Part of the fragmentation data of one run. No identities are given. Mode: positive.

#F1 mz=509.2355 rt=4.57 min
85.064 / 24; 86.068 / 20; 139.080 / 20; 167.102 / 20; 175.112 / 26; 177.054 / 25; 197.131 / 22; 199.115 / 23; 203.141 / 20; 209.147 / 20; 234.097 / 21; 250.124 / 24; 251.127 / 40; 263.204 / 22; 267.146 / 20; 287.111 / 24; 291.193 / 20; 293.167 / 25; 315.177 / 21; 321.169 / 21; 390.230 / 23; 480.468 / 25; 480.739 / 33; 498.501 / 23; 506.261 / 22; 507.251 / 22; 507.487 / 22; 509.230 / 100

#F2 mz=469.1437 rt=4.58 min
87.053 / 10; 121.106 / 10; 122.109 / 8; 149.097 / 8; 151.110 / 7; 163.114 / 6; 168.107 / 7; 179.116 / 8; 183.096 / 7; 190.161 / 7; 191.104 / 8; 191.144 / 8; 193.116 / 8; 207.136 / 7; 223.093 / 6; 235.143 / 7; 245.176 / 7; 251.162 / 7; 381.089 / 7; 383.088 / 7; 407.214 / 8; 407.242 / 9; 435.272 / 7; 451.309 / 9; 455.186 / 8; 467.234 / 11; 467.410 / 8; 469.147 / 100

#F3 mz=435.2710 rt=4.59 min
109.067 / 10; 121.099 / 10; 125.103 / 11; 127.075 / 11; 143.104 / 19; 157.075 / 11; 173.122 / 11; 183.104 / 13; 189.116 / 14; 223.090 / 9; 227.122 / 11; 229.148 / 10; 230.148 / 11; 245.136 / 11; 273.190 / 11; 277.178 / 10; 282.130 / 12; 318.165 / 11; 319.195 / 11; 342.152 / 11; 345.206 / 11; 358.197 / 11; 397.213 / 10; 399.236 / 23; 417.234 / 16; 433.222 / 12; 433.253 / 15; 435.270 / 100

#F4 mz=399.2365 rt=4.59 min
99.040 / 6; 107.052 / 7; 145.103 / 7; 149.122 / 7; 159.081 / 6; 165.051 / 6; 165.130 / 6; 183.104 / 7; 183.134 / 6; 189.122 / 8; 209.115 / 6; 211.130 / 6; 248.204 / 7; 260.215 / 6; 281.251 / 5; 295.128 / 8; 301.100 / 5; 302.065 / 6; 329.203 / 7; 334.106 / 7; 335.152 / 7; 342.115 / 6; 357.128 / 7; 357.689 / 9; 363.091 / 10; 383.211 / 7; 397.185 / 100; 399.240 / 11

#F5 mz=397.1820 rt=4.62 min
99.045 / 7; 125.105 / 5; 126.098 / 4; 143.092 / 4; 153.090 / 5; 168.143 / 4; 171.102 / 5; 177.128 / 4; 192.102 / 5; 193.125 / 4; 207.139 / 5; 211.165 / 6; 221.107 / 4; 225.102 / 4; 231.093 / 4; 243.104 / 4; 251.127 / 5; 253.138 / 5; 261.060 / 5; 295.237 / 5; 297.205 / 5; 336.130 / 4; 337.175 / 5; 342.229 / 4; 360.243 / 4; 377.274 / 6; 392.413 / 4; 397.183 / 100

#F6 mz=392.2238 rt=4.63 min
101.060 / 25; 109.073 / 24; 113.060 / 100; 114.060 / 44; 115.064 / 25; 125.096 / 24; 131.082 / 21; 132.087 / 26; 180.106 / 25; 180.131 / 29; 189.122 / 20; 205.126 / 21; 212.063 / 21; 233.082 / 23; 237.117 / 21; 251.197 / 26; 258.108 / 23; 276.201 / 21; 277.224 / 29; 295.215 / 25; 326.121 / 29; 355.219 / 26; 373.271 / 36; 374.284 / 25; 375.218 / 33; 375.340 / 21; 377.277 / 21; 383.225 / 30

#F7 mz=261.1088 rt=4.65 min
149.093 / 14; 173.925 / 5; 207.130 / 18; 217.078 / 12; 235.006 / 18; 261.110 / 100

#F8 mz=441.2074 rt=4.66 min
107.087 / 11; 119.085 / 15; 141.058 / 15; 149.097 / 10; 179.106 / 11; 183.099 / 12; 209.118 / 10; 233.071 / 11; 249.149 / 12; 253.138 / 10; 259.088 / 10; 269.170 / 14; 284.164 / 12; 290.157 / 12; 299.155 / 11; 309.181 / 18; 310.082 / 14; 331.226 / 13; 354.258 / 14; 369.188 / 12; 373.232 / 14; 375.251 / 11; 413.268 / 12; 423.234 / 13; 423.269 / 19; 439.231 / 100; 439.705 / 15; 441.213 / 45

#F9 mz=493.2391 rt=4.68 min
93.070 / 13; 95.042 / 10; 125.096 / 11; 147.120 / 12; 158.110 / 11; 168.097 / 12; 179.103 / 13; 189.089 / 16; 195.136 / 11; 233.150 / 11; 244.160 / 10; 249.111 / 25; 251.089 / 10; 251.121 / 11; 277.131 / 11; 287.197 / 11; 291.115 / 11; 305.133 / 18; 306.137 / 11; 317.107 / 11; 323.183 / 11; 338.104 / 11; 421.944 / 10; 465.255 / 11; 473.158 / 11; 473.297 / 10; 491.292 / 13; 493.243 / 100

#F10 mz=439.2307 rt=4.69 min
95.052 / 17; 113.056 / 13; 117.068 / 16; 137.126 / 13; 138.091 / 14; 145.100 / 13; 155.104 / 19; 161.132 / 13; 183.101 / 13; 201.129 / 15; 219.136 / 18; 238.145 / 16; 251.143 / 17; 276.147 / 18; 285.175 / 15; 313.172 / 14; 336.173 / 19; 355.147 / 14; 358.205 / 14; 381.192 / 16; 389.267 / 13; 403.253 / 16; 407.282 / 15; 420.240 / 20; 436.271 / 21; 437.037 / 13; 437.207 / 16; 439.230 / 100

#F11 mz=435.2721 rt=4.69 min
81.067 / 44; 95.085 / 40; 101.062 / 51; 121.062 / 49; 147.115 / 57; 161.094 / 35; 184.070 / 40; 209.084 / 49; 217.139 / 49; 224.102 / 49; 227.125 / 59; 228.142 / 43; 229.144 / 100; 232.111 / 40; 235.134 / 40; 245.138 / 41; 245.143 / 37; 265.137 / 48; 291.070 / 37; 291.166 / 44; 301.128 / 40; 334.193 / 43; 339.192 / 38; 354.663 / 56; 375.228 / 44; 398.206 / 44; 399.234 / 94; 433.259 / 94

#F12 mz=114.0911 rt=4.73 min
97.066 / 15; 114.091 / 100

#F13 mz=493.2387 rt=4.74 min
125.063 / 6; 137.094 / 6; 166.135 / 8; 173.138 / 9; 189.130 / 7; 197.136 / 7; 209.087 / 6; 211.079 / 6; 227.130 / 6; 239.176 / 7; 241.158 / 7; 251.124 / 6; 259.169 / 6; 261.097 / 6; 267.112 / 6; 269.173 / 7; 283.162 / 6; 295.190 / 7; 299.148 / 7; 305.135 / 10; 319.190 / 6; 341.154 / 6; 366.160 / 6; 383.159 / 7; 455.348 / 8; 490.301 / 13; 491.290 / 9; 493.242 / 100

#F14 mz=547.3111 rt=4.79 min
102.096 / 31; 109.100 / 33; 189.110 / 49; 217.113 / 32; 227.132 / 73; 233.076 / 30; 245.136 / 36; 251.183 / 32; 257.099 / 37; 267.106 / 38; 281.131 / 44; 293.181 / 33; 337.104 / 50; 349.168 / 35; 357.185 / 36; 359.209 / 41; 369.231 / 61; 370.192 / 37; 387.210 / 87; 387.232 / 100; 473.354 / 44; 511.293 / 61; 511.327 / 34; 520.804 / 35; 528.321 / 30; 529.286 / 50; 529.333 / 40; 545.325 / 87

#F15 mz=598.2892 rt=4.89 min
125.096 / 49; 163.118 / 49; 177.131 / 42; 178.068 / 43; 184.106 / 47; 198.144 / 38; 219.134 / 42; 237.099 / 38; 239.137 / 42; 261.074 / 38; 267.103 / 38; 281.138 / 45; 286.132 / 54; 302.132 / 41; 314.231 / 38; 321.219 / 47; 352.148 / 49; 391.220 / 46; 404.486 / 38; 409.182 / 100; 457.748 / 57; 465.312 / 38; 529.374 / 39; 580.366 / 76; 581.322 / 41; 595.336 / 88; 595.376 / 39; 598.293 / 86

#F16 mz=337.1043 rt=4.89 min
97.100 / 18; 105.061 / 27; 107.085 / 20; 109.100 / 13; 127.109 / 12; 147.055 / 9; 149.132 / 22; 151.081 / 28; 183.110 / 23; 193.053 / 26; 193.125 / 24; 195.078 / 20; 246.832 / 7; 252.176 / 14; 254.198 / 15; 263.153 / 15; 270.122 / 14; 277.172 / 21; 283.088 / 22; 293.222 / 12; 300.925 / 20; 315.068 / 16; 319.118 / 17; 335.185 / 10; 335.220 / 59; 337.106 / 100

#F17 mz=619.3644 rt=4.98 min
163.100 / 44; 171.108 / 61; 245.142 / 48; 270.161 / 72; 279.161 / 66; 287.092 / 52; 298.136 / 48; 305.170 / 64; 335.225 / 49; 342.192 / 49; 347.180 / 46; 370.168 / 70; 395.171 / 54; 397.228 / 69; 411.210 / 62; 413.246 / 62; 415.233 / 69; 429.216 / 56; 429.253 / 89; 431.262 / 100; 439.234 / 49; 482.268 / 46; 582.346 / 48; 583.357 / 54; 586.348 / 48; 602.332 / 54; 617.323 / 85; 617.372 / 85

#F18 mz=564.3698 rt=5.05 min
111.087 / 41; 143.109 / 39; 165.118 / 53; 165.171 / 46; 217.140 / 76; 217.163 / 42; 227.057 / 42; 227.126 / 38; 245.136 / 86; 259.143 / 48; 286.060 / 43; 294.174 / 44; 305.237 / 42; 338.115 / 46; 359.237 / 48; 360.273 / 42; 377.236 / 51; 387.243 / 61; 409.253 / 41; 431.273 / 41; 511.330 / 71; 528.311 / 42; 529.328 / 87; 530.336 / 48; 547.342 / 51; 548.380 / 39; 561.337 / 100; 562.337 / 66

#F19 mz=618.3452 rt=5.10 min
163.112 / 41; 184.070 / 27; 194.111 / 34; 227.127 / 54; 227.165 / 28; 239.075 / 32; 243.119 / 29; 281.134 / 27; 304.152 / 27; 307.196 / 32; 374.283 / 33; 397.217 / 35; 398.242 / 30; 399.220 / 27; 413.212 / 100; 413.248 / 46; 415.235 / 63; 417.245 / 33; 421.200 / 32; 456.253 / 36; 475.231 / 29; 576.291 / 27; 583.316 / 39; 584.315 / 90; 597.326 / 44; 600.343 / 31; 601.318 / 43; 615.310 / 32

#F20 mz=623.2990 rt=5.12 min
121.103 / 10; 127.075 / 15; 140.064 / 10; 151.110 / 10; 187.098 / 12; 195.109 / 11; 195.164 / 11; 213.103 / 11; 223.081 / 11; 234.121 / 12; 264.078 / 10; 271.140 / 11; 297.146 / 14; 317.057 / 10; 337.213 / 11; 359.227 / 11; 385.188 / 15; 435.207 / 17; 438.216 / 11; 471.354 / 10; 539.995 / 19; 562.376 / 12; 573.369 / 13; 579.326 / 11; 586.398 / 14; 589.310 / 12; 621.345 / 19; 623.301 / 100

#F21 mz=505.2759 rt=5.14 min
151.113 / 21; 159.086 / 14; 172.105 / 16; 204.152 / 15; 227.057 / 18; 227.186 / 14; 233.082 / 15; 233.105 / 16; 249.155 / 14; 253.094 / 15; 263.104 / 14; 279.164 / 14; 298.201 / 17; 301.232 / 14; 315.159 / 29; 317.172 / 100; 318.143 / 14; 318.168 / 62; 331.143 / 16; 344.173 / 22; 351.180 / 16; 371.242 / 14; 376.193 / 15; 381.181 / 18; 421.221 / 15; 502.833 / 16; 503.309 / 34; 505.276 / 69

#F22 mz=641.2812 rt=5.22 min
97.100 / 18; 107.083 / 16; 139.076 / 18; 177.083 / 16; 189.089 / 16; 189.119 / 15; 191.094 / 17; 227.062 / 35; 227.128 / 39; 228.166 / 16; 245.067 / 22; 259.115 / 16; 278.224 / 16; 329.164 / 20; 350.207 / 17; 379.154 / 16; 401.217 / 16; 415.162 / 22; 415.243 / 21; 435.266 / 17; 437.221 / 17; 453.181 / 21; 471.190 / 39; 472.195 / 20; 623.310 / 17; 639.324 / 39; 639.368 / 26; 641.288 / 100

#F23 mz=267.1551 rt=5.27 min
109.046 / 27; 141.138 / 27; 148.126 / 21; 163.016 / 18; 165.084 / 15; 191.146 / 22; 227.964 / 18; 240.194 / 17; 249.152 / 15; 250.200 / 19; 252.214 / 17; 267.154 / 100

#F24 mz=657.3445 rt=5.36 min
171.103 / 22; 189.113 / 42; 227.130 / 100; 228.132 / 30; 303.157 / 16; 337.107 / 18; 338.107 / 39; 339.111 / 57; 340.115 / 29; 345.211 / 22; 347.186 / 17; 397.224 / 38; 398.220 / 25; 405.228 / 23; 415.230 / 61; 438.217 / 18; 451.230 / 59; 452.243 / 18; 469.241 / 68; 470.250 / 27; 511.741 / 17; 594.233 / 16; 621.337 / 34; 639.341 / 51; 640.355 / 22; 641.360 / 28; 654.833 / 17; 655.428 / 18

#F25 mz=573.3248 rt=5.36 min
125.098 / 35; 139.078 / 18; 171.106 / 18; 199.130 / 19; 227.129 / 100; 228.134 / 29; 245.136 / 28; 261.110 / 46; 262.198 / 19; 263.131 / 19; 275.153 / 18; 292.205 / 19; 299.179 / 19; 303.157 / 18; 337.103 / 28; 338.103 / 25; 385.226 / 28; 386.226 / 20; 401.210 / 18; 413.164 / 24; 414.213 / 19; 415.234 / 53; 450.216 / 19; 452.251 / 19; 537.296 / 20; 555.316 / 44; 556.315 / 20; 557.324 / 27

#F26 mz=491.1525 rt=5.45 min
105.032 / 26; 133.098 / 16; 151.076 / 14; 161.102 / 16; 161.132 / 23; 207.090 / 18; 254.157 / 16; 265.030 / 17; 292.143 / 17; 295.129 / 14; 313.215 / 17; 316.243 / 16; 326.222 / 14; 327.753 / 18; 333.678 / 20; 334.053 / 20; 334.096 / 100; 335.093 / 21; 337.201 / 17; 349.161 / 17; 357.196 / 16; 371.081 / 14; 371.205 / 15; 380.183 / 18; 390.086 / 20; 475.105 / 28; 476.282 / 15; 489.314 / 16

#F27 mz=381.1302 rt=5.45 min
83.045 / 11; 105.069 / 8; 115.113 / 14; 163.110 / 11; 165.095 / 11; 166.115 / 11; 168.097 / 9; 175.109 / 9; 179.077 / 10; 181.089 / 11; 183.145 / 9; 184.076 / 8; 189.128 / 10; 193.042 / 7; 221.173 / 13; 234.155 / 11; 251.071 / 12; 268.198 / 8; 282.144 / 10; 291.190 / 8; 301.205 / 11; 361.148 / 14; 361.197 / 11; 363.320 / 8; 371.135 / 14; 379.253 / 9; 379.286 / 10; 381.132 / 100

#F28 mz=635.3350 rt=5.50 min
115.081 / 16; 119.085 / 13; 125.103 / 19; 135.117 / 13; 219.131 / 15; 227.053 / 12; 227.136 / 17; 227.184 / 15; 233.151 / 14; 249.106 / 23; 250.163 / 19; 251.128 / 14; 300.169 / 14; 319.236 / 13; 320.232 / 18; 321.156 / 13; 337.107 / 63; 338.107 / 27; 387.193 / 12; 393.250 / 12; 403.198 / 13; 435.274 / 12; 447.236 / 24; 477.250 / 14; 517.311 / 13; 632.351 / 14; 633.359 / 26; 635.342 / 100

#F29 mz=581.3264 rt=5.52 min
193.123 / 17; 205.118 / 19; 209.150 / 16; 210.033 / 17; 211.140 / 15; 213.129 / 18; 245.133 / 23; 267.116 / 14; 268.164 / 17; 289.182 / 18; 321.185 / 14; 333.173 / 15; 337.100 / 18; 344.233 / 14; 345.258 / 20; 363.183 / 17; 379.252 / 19; 393.235 / 18; 520.269 / 16; 526.392 / 15; 556.012 / 15; 560.826 / 16; 561.396 / 17; 569.299 / 17; 576.249 / 17; 578.385 / 22; 579.337 / 24; 581.335 / 100

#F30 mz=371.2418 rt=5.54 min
93.069 / 15; 97.096 / 17; 107.077 / 10; 125.101 / 14; 127.111 / 13; 137.096 / 11; 163.154 / 14; 172.150 / 19; 183.102 / 15; 189.107 / 15; 191.119 / 16; 213.042 / 11; 221.754 / 13; 227.124 / 9; 235.059 / 16; 249.103 / 11; 261.064 / 13; 291.194 / 9; 293.243 / 10; 301.105 / 9; 305.186 / 14; 307.211 / 11; 335.226 / 26; 344.141 / 10; 350.171 / 12; 355.306 / 9; 357.223 / 14; 371.243 / 100

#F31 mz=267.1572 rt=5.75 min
87.076 / 22; 107.083 / 17; 115.068 / 20; 141.122 / 23; 205.126 / 24; 223.206 / 25; 227.103 / 19; 243.095 / 14; 249.149 / 15; 249.200 / 21; 249.983 / 8; 251.197 / 20; 265.138 / 14; 267.157 / 100

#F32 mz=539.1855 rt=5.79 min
79.054 / 3; 95.083 / 4; 101.062 / 3; 107.088 / 3; 127.100 / 3; 143.108 / 5; 153.092 / 3; 155.109 / 4; 209.119 / 3; 210.119 / 3; 211.131 / 5; 227.129 / 5; 267.233 / 4; 277.222 / 4; 321.221 / 3; 335.211 / 3; 347.181 / 5; 387.256 / 3; 395.201 / 3; 468.312 / 3; 501.310 / 5; 503.263 / 4; 519.330 / 3; 534.271 / 3; 536.253 / 3; 536.315 / 3; 537.291 / 3; 539.190 / 100

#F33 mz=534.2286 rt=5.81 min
105.034 / 41; 133.083 / 24; 143.073 / 36; 149.059 / 100; 189.079 / 26; 191.086 / 26; 197.084 / 22; 197.120 / 22; 213.057 / 22; 229.145 / 22; 261.138 / 32; 279.105 / 25; 284.185 / 24; 307.266 / 22; 308.126 / 23; 347.219 / 39; 349.206 / 30; 352.145 / 32; 356.241 / 23; 373.295 / 26; 377.230 / 22; 415.284 / 22; 471.347 / 27; 475.211 / 30; 489.324 / 25; 490.161 / 23; 517.357 / 24; 532.360 / 23

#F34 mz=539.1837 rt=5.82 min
115.107 / 47; 121.062 / 50; 145.108 / 50; 165.085 / 40; 177.086 / 56; 205.087 / 37; 213.132 / 50; 223.093 / 40; 225.088 / 40; 225.142 / 43; 227.118 / 47; 229.148 / 49; 245.161 / 38; 265.177 / 53; 266.124 / 46; 277.175 / 38; 289.199 / 46; 297.226 / 38; 346.046 / 40; 348.230 / 46; 364.251 / 38; 378.163 / 38; 409.219 / 49; 420.209 / 37; 423.272 / 43; 471.377 / 40; 537.327 / 100; 537.382 / 50

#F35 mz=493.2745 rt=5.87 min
104.106 / 39; 105.126 / 18; 173.131 / 41; 176.120 / 20; 183.121 / 19; 184.073 / 100; 185.074 / 21; 211.171 / 19; 213.109 / 17; 217.166 / 18; 227.067 / 22; 253.193 / 18; 258.141 / 33; 273.132 / 19; 299.155 / 17; 330.195 / 20; 347.281 / 21; 377.234 / 20; 383.206 / 23; 384.267 / 17; 387.275 / 18; 405.717 / 17; 420.233 / 20; 424.326 / 22; 439.331 / 20; 478.311 / 30; 490.324 / 20; 491.326 / 19

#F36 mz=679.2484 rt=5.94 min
121.103 / 21; 124.120 / 18; 140.113 / 17; 152.049 / 17; 165.092 / 18; 220.143 / 20; 229.190 / 24; 257.194 / 17; 263.101 / 20; 267.197 / 19; 275.182 / 19; 287.183 / 18; 311.128 / 20; 333.203 / 20; 334.201 / 17; 337.104 / 94; 337.180 / 17; 338.109 / 48; 357.306 / 17; 365.137 / 100; 366.142 / 51; 367.204 / 20; 423.242 / 19; 429.224 / 17; 434.248 / 17; 467.307 / 19; 676.400 / 25; 677.381 / 18

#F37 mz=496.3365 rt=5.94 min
104.104 / 22; 113.962 / 23; 123.040 / 21; 127.111 / 29; 139.111 / 21; 153.092 / 22; 157.105 / 29; 163.074 / 27; 167.068 / 26; 185.087 / 24; 201.039 / 30; 205.117 / 25; 237.148 / 21; 263.143 / 28; 319.135 / 22; 325.183 / 23; 354.990 / 29; 362.132 / 28; 378.239 / 26; 378.266 / 21; 385.184 / 22; 389.283 / 22; 478.325 / 21; 479.371 / 22; 480.307 / 21; 493.237 / 21; 494.323 / 29; 496.332 / 100

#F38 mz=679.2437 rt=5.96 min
89.064 / 20; 133.084 / 19; 201.127 / 17; 219.133 / 19; 239.161 / 17; 251.001 / 17; 287.145 / 16; 321.052 / 16; 321.205 / 19; 334.212 / 17; 335.232 / 18; 337.010 / 21; 337.068 / 17; 337.101 / 100; 337.167 / 18; 338.109 / 29; 365.136 / 86; 366.139 / 73; 425.305 / 17; 467.225 / 17; 472.309 / 19; 523.215 / 20; 524.263 / 20; 653.278 / 20; 675.421 / 17; 676.382 / 22; 677.394 / 19; 677.467 / 19

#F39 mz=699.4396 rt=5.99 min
155.097 / 14; 177.118 / 15; 202.125 / 15; 209.153 / 15; 213.132 / 21; 218.079 / 13; 225.147 / 12; 253.145 / 13; 277.218 / 12; 278.183 / 21; 278.216 / 12; 279.117 / 14; 305.230 / 13; 331.193 / 15; 336.221 / 12; 357.207 / 13; 381.204 / 14; 386.275 / 13; 414.313 / 13; 415.246 / 17; 452.212 / 14; 455.237 / 13; 465.148 / 13; 465.226 / 14; 541.294 / 12; 679.428 / 16; 696.407 / 24; 699.442 / 100

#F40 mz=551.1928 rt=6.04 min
107.087 / 76; 135.119 / 60; 137.096 / 64; 149.039 / 58; 163.079 / 60; 193.130 / 73; 202.153 / 71; 216.125 / 58; 218.121 / 60; 229.154 / 73; 231.096 / 60; 243.135 / 62; 251.092 / 60; 267.164 / 84; 269.049 / 67; 307.168 / 67; 320.203 / 58; 321.109 / 60; 337.102 / 69; 339.167 / 67; 365.130 / 91; 393.286 / 91; 435.282 / 62; 456.236 / 69; 537.006 / 71; 547.996 / 64; 548.367 / 60; 549.371 / 100

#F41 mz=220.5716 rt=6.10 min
105.034 / 100; 106.033 / 14; 160.993 / 10; 163.041 / 10; 163.078 / 13; 179.002 / 24; 193.020 / 15; 196.958 / 6; 197.007 / 16; 197.015 / 10; 209.068 / 23; 215.022 / 25; 216.038 / 8

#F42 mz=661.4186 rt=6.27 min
87.049 / 34; 89.059 / 31; 102.070 / 34; 127.075 / 37; 127.147 / 46; 131.073 / 32; 133.086 / 100; 153.127 / 32; 177.113 / 78; 193.119 / 32; 199.132 / 33; 223.130 / 56; 248.213 / 46; 259.114 / 31; 265.164 / 33; 273.214 / 31; 290.175 / 46; 365.127 / 49; 451.227 / 50; 471.295 / 32; 473.285 / 37; 475.287 / 41; 475.346 / 72; 495.237 / 34; 545.338 / 49; 578.905 / 31; 658.922 / 77; 659.416 / 70

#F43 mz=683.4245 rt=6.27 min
133.084 / 98; 144.075 / 44; 165.090 / 73; 177.110 / 67; 193.133 / 46; 211.131 / 64; 221.143 / 58; 239.149 / 55; 247.208 / 69; 255.158 / 48; 286.169 / 40; 291.227 / 46; 307.126 / 45; 339.666 / 48; 411.364 / 42; 449.249 / 58; 450.753 / 41; 498.326 / 65; 560.331 / 48; 635.365 / 61; 650.391 / 41; 664.448 / 54; 664.551 / 44; 667.408 / 42; 672.930 / 51; 680.379 / 53; 680.936 / 100; 681.428 / 98

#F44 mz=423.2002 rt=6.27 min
109.065 / 92; 115.109 / 58; 133.110 / 89; 135.116 / 64; 137.073 / 86; 143.069 / 83; 159.101 / 67; 163.077 / 67; 183.142 / 61; 200.969 / 56; 246.235 / 81; 263.241 / 58; 273.099 / 72; 279.244 / 81; 281.251 / 100; 284.074 / 56; 287.197 / 61; 290.178 / 81; 291.197 / 64; 305.168 / 72; 307.185 / 58; 312.162 / 72; 330.249 / 81; 368.145 / 75; 368.240 / 56; 369.261 / 67; 404.154 / 67; 421.144 / 67

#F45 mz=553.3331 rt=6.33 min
107.085 / 22; 162.117 / 26; 173.117 / 20; 193.117 / 19; 199.129 / 33; 247.201 / 25; 261.105 / 23; 261.147 / 22; 272.243 / 32; 273.151 / 23; 293.167 / 24; 301.170 / 26; 305.279 / 29; 311.224 / 20; 314.294 / 34; 331.186 / 21; 333.266 / 19; 393.222 / 26; 409.232 / 29; 479.247 / 19; 517.374 / 23; 536.989 / 27; 538.383 / 19; 539.428 / 21; 544.440 / 20; 549.512 / 19; 551.348 / 48; 553.329 / 100

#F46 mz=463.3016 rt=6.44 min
87.044 / 9; 121.103 / 11; 133.087 / 7; 144.037 / 7; 169.098 / 9; 174.091 / 7; 179.097 / 9; 187.106 / 7; 203.160 / 11; 218.053 / 7; 253.179 / 9; 268.216 / 7; 271.147 / 7; 284.093 / 8; 293.171 / 7; 303.142 / 8; 311.086 / 7; 327.188 / 7; 337.160 / 8; 345.253 / 10; 377.190 / 9; 401.252 / 10; 420.069 / 7; 439.317 / 8; 444.290 / 11; 461.166 / 7; 461.264 / 7; 463.302 / 100

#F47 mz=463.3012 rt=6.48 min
111.116 / 9; 123.106 / 8; 133.087 / 20; 133.103 / 7; 153.085 / 8; 177.109 / 7; 182.996 / 12; 199.092 / 9; 204.143 / 6; 206.131 / 7; 209.219 / 6; 247.135 / 10; 265.159 / 7; 272.266 / 6; 282.099 / 9; 289.215 / 8; 290.191 / 6; 322.999 / 12; 333.211 / 10; 338.151 / 10; 375.270 / 9; 388.254 / 7; 391.202 / 6; 421.343 / 6; 444.277 / 6; 460.272 / 9; 461.291 / 8; 463.302 / 100

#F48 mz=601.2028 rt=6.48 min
109.100 / 13; 117.093 / 12; 157.068 / 9; 165.079 / 12; 169.108 / 10; 177.115 / 9; 211.130 / 9; 221.083 / 9; 227.066 / 9; 227.120 / 9; 233.077 / 28; 240.113 / 9; 274.228 / 9; 293.139 / 10; 337.100 / 9; 365.137 / 12; 381.090 / 11; 401.343 / 9; 419.309 / 9; 436.279 / 10; 479.128 / 9; 479.168 / 18; 488.031 / 10; 515.350 / 9; 541.325 / 9; 567.413 / 11; 599.327 / 18; 601.201 / 100

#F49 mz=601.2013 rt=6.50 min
109.064 / 13; 166.092 / 13; 167.071 / 14; 178.108 / 14; 181.121 / 16; 192.066 / 16; 233.077 / 21; 277.191 / 17; 283.151 / 15; 305.296 / 12; 325.115 / 15; 327.197 / 13; 357.229 / 13; 357.256 / 12; 381.099 / 17; 383.115 / 13; 408.199 / 13; 415.250 / 16; 416.256 / 16; 421.131 / 15; 479.162 / 18; 484.975 / 13; 553.258 / 13; 569.384 / 15; 585.376 / 13; 593.363 / 15; 599.379 / 14; 601.203 / 100

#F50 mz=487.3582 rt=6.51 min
95.042 / 16; 105.070 / 15; 125.129 / 18; 133.094 / 12; 141.091 / 19; 143.106 / 15; 149.094 / 15; 169.160 / 12; 220.137 / 11; 232.136 / 14; 255.164 / 14; 276.121 / 13; 281.197 / 14; 288.170 / 13; 288.883 / 11; 305.174 / 13; 312.204 / 15; 313.278 / 12; 317.213 / 17; 406.282 / 11; 413.082 / 13; 416.334 / 17; 429.299 / 12; 440.307 / 12; 460.226 / 18; 485.203 / 12; 485.256 / 18; 487.361 / 100

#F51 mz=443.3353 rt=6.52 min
97.102 / 20; 101.072 / 17; 112.082 / 17; 113.118 / 20; 133.085 / 38; 137.096 / 14; 159.116 / 14; 184.073 / 14; 185.115 / 21; 189.124 / 17; 191.099 / 14; 234.088 / 16; 235.165 / 18; 261.112 / 16; 265.260 / 23; 271.196 / 20; 279.224 / 15; 305.171 / 19; 311.233 / 18; 357.282 / 14; 379.247 / 20; 385.188 / 15; 408.199 / 14; 408.259 / 17; 426.324 / 14; 427.337 / 17; 441.321 / 29; 443.329 / 100

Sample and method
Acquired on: maXis
Method: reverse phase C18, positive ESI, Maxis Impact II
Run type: blank
Project: Lululemon clothes study
